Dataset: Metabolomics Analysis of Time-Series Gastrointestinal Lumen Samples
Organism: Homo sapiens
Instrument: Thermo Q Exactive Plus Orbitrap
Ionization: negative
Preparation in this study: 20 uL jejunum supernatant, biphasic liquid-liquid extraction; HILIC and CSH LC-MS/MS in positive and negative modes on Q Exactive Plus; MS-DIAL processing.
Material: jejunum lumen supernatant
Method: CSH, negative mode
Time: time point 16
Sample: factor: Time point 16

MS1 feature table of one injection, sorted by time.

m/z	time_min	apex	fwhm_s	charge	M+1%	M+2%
234.9196	2.28	3.0e5	22	-	-	-
233.9229	2.28	2.3e5	6	-	-	-
374.8930	2.28	2.2e5	4	-	-	-
469.2643	2.28	2.1e5	5	-	-	-
305.0221	2.28	9.4e4	3	-	-	-
316.9225	2.28	9.0e4	3	-	-	-
370.8674	2.30	1.2e5	2	-	-	-
142.9772	2.30	2.7e5	9	-	-	-
353.0865	2.30	1.7e5	5	-	-	-
354.2379	2.33	6.2e5	3	-	-	-
356.2339	2.33	6.1e5	2	-	-	-
368.2455	2.33	3.8e5	19	-	-	-
377.2712	2.33	3.7e5	22	-	-	-
156.9957	2.33	2.6e5	5	-	-	-
135.0342	2.33	2.0e5	7	-	-	-
212.0991	2.33	1.8e5	2	-	-	-
340.2532	2.33	8.0e5	3	-	-	-
440.2817	2.33	4.9e5	4	-	-	-
319.2446	2.33	3.2e5	3	-	-	-
142.0186	2.33	3.2e5	10	-	-	-
505.3736	2.33	1.6e5	2	-	-	-
293.1746	2.34	4.4e5	3	-	-	-
393.2663	2.34	3.8e5	2	-	-	-
315.2525	2.34	3.2e5	3	-	-	-
315.1875	2.34	2.9e5	4	-	-	-
301.2371	2.35	9.3e5	3	-	-	-
313.1905	2.35	7.3e5	5	-	-	-
283.2630	2.35	5.9e5	29	-	-	-
536.4712	2.35	5.6e5	1	-	-	-
256.3589	2.35	4.4e5	2	-	-	-
358.1495	2.35	3.8e5	5	-	-	-
339.2136	2.35	3.4e5	3	-	-	-
615.4560	2.35	7.3e5	2	1	27	-
256.1616	2.35	6.2e5	3	-	-	-
317.2486	2.35	2.1e5	3	-	-	-
295.2245	2.35	1.5e5	5	-	-	-
413.2204	2.36	6.3e5	4	-	-	-
137.0258	2.36	3.9e5	7	-	-	-
215.0085	2.36	1.4e5	3	-	-	-
415.3050	2.36	1.3e5	8	-	-	-
399.2173	2.36	1.1e5	4	-	-	-
429.1962	2.37	8.7e5	5	1	37	19
304.2121	2.37	3.1e5	3	-	-	-
384.3103	2.37	2.8e5	2	-	-	-
495.2235	2.37	1.3e5	5	-	-	-
212.0546	2.37	3.4e5	2	-	-	-
439.3045	2.37	2.7e5	2	-	-	-
377.2269	2.37	2.5e5	4	-	-	-
415.2605	2.37	2.4e5	2	-	-	-
212.9263	2.38	2.7e5	2	-	-	-
233.9228	2.39	3.3e5	8	-	-	-
166.0314	2.39	2.1e5	10	-	-	-
135.0342	2.39	2.1e5	10	-	-	-
173.9559	2.40	4.4e5	10	-	-	-
202.9443	2.40	2.1e5	9	-	-	-
269.2479	2.40	1.2e5	1	-	-	-
155.9453	2.40	2.8e5	9	-	-	-
601.4090	2.40	2.6e5	4	-	-	-
212.0957	2.40	2.6e5	10	-	-	-
213.0197	2.40	1.3e5	6	-	-	-
455.3512	2.40	9.3e4	3	-	-	-
310.9009	2.41	2.3e5	9	-	-	-
141.9809	2.41	1.0e5	4	-	-	-
218.0051	2.42	1.3e5	9	-	-	-
477.3029	2.42	1.3e5	3	-	-	-
299.0049	2.42	1.3e5	5	-	-	-
418.9117	2.42	1.1e5	6	-	-	-
267.2317	2.42	9.0e4	3	-	-	-
215.0033	2.43	3.7e5	9	-	-	-
114.9346	2.43	1.2e5	6	-	-	-
336.9086	2.43	1.1e5	6	-	-	-
434.8597	2.43	8.9e4	5	-	-	-
314.9265	2.44	3.3e5	9	-	-	-
353.0866	2.44	1.6e5	10	-	-	-
268.9003	2.44	1.0e5	3	-	-	-
364.8878	2.44	9.6e4	2	-	-	-
159.9740	2.44	9.1e4	4	-	-	-
286.9107	2.44	5.9e5	9	-	-	-
124.9666	2.44	1.5e5	8	-	-	-
445.2198	2.44	1.4e5	4	-	-	-
358.9449	2.44	1.3e5	4	-	-	-
148.1115	2.44	1.1e5	8	-	-	-
352.9278	2.44	9.8e4	1	-	-	-
287.9103	2.45	1.2e5	6	-	-	-
215.0811	2.45	8.7e4	6	-	-	-
234.9196	2.46	3.1e5	8	-	-	-
118.9679	2.46	1.1e5	5	-	-	-
370.8672	2.46	9.2e4	3	-	-	-
232.9780	2.46	3.5e5	10	-	-	-
126.9996	2.46	2.7e5	6	-	-	-
171.1375	2.46	1.2e5	9	-	-	-
254.9598	2.47	2.8e5	10	-	-	-
142.9773	2.47	2.6e5	9	-	-	-
262.0199	2.47	1.8e5	8	-	-	-
194.9047	2.47	1.1e5	3	-	-	-
144.9730	2.47	9.3e4	3	-	-	-
292.8903	2.48	3.2e5	9	-	-	-
288.9077	2.48	2.8e5	9	-	-	-
292.9447	2.48	1.8e5	7	1	19	-
202.9860	2.48	1.5e5	8	-	-	-
